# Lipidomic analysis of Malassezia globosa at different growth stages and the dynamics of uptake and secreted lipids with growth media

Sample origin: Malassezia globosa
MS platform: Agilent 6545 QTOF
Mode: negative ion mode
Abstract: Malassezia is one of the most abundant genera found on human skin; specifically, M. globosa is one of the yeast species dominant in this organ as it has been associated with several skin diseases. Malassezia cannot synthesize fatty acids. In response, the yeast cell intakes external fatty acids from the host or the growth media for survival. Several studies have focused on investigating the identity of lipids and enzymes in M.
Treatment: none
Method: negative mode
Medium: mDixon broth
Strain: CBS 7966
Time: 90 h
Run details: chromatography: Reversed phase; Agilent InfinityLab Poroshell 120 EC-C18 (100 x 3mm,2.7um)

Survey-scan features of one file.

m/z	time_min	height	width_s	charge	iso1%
1598.381	21.03	1.3e3	5	1	93
429.304	21.04	1.8e3	17	-	-
149.004	21.04	9.6e2	7	-	-
202.019	21.04	1.2e3	3	-	-
321.211	21.04	1.1e3	3	-	-
738.701	21.05	1.5e3	4	1	34
786.713	21.06	8.8e2	6	-	-
190.019	21.08	1.4e3	6	-	-
186.956	21.09	1.2e3	4	-	-
415.319	21.09	1.7e3	26	-	-
129.021	21.09	1.5e3	2	-	-
415.307	21.10	1.3e3	4	-	-
172.830	21.10	9.4e2	14	-	-
247.061	21.10	9.1e2	5	-	-
725.644	21.11	1.3e3	5	-	-
157.010	21.11	1.1e3	4	-	-
340.205	21.11	1.0e3	17	-	-
805.984	21.12	8.8e2	13	-	-
218.031	21.14	1.2e3	2	-	-
193.011	21.14	1.1e3	6	-	-
530.320	21.15	1.7e3	11	-	-
1761.413	21.15	1.4e3	5	-	-
248.025	21.15	9.3e2	4	-	-
255.234	21.15	1.3e3	5	-	-
1567.331	21.16	1.4e3	5	1	136
102.005	21.17	1.5e3	10	-	-
104.001	21.17	1.3e3	4	-	-
1762.413	21.17	1.3e3	4	1	72
175.873	21.17	8.9e2	5	-	-
1453.335	21.17	1.9e3	6	1	118
297.048	21.17	1.4e3	7	-	-
240.060	21.17	1.1e3	2	-	-
532.319	21.18	1.1e3	7	-	-
248.971	21.18	9.9e2	32	-	-
1569.331	21.18	1.7e3	6	1	93
371.067	21.18	1.4e3	5	-	-
115.002	21.18	8.7e2	6	-	-
142.924	21.19	1.2e3	7	-	-
235.021	21.19	9.5e2	2	-	-
559.328	21.22	1.3e3	18	-	-
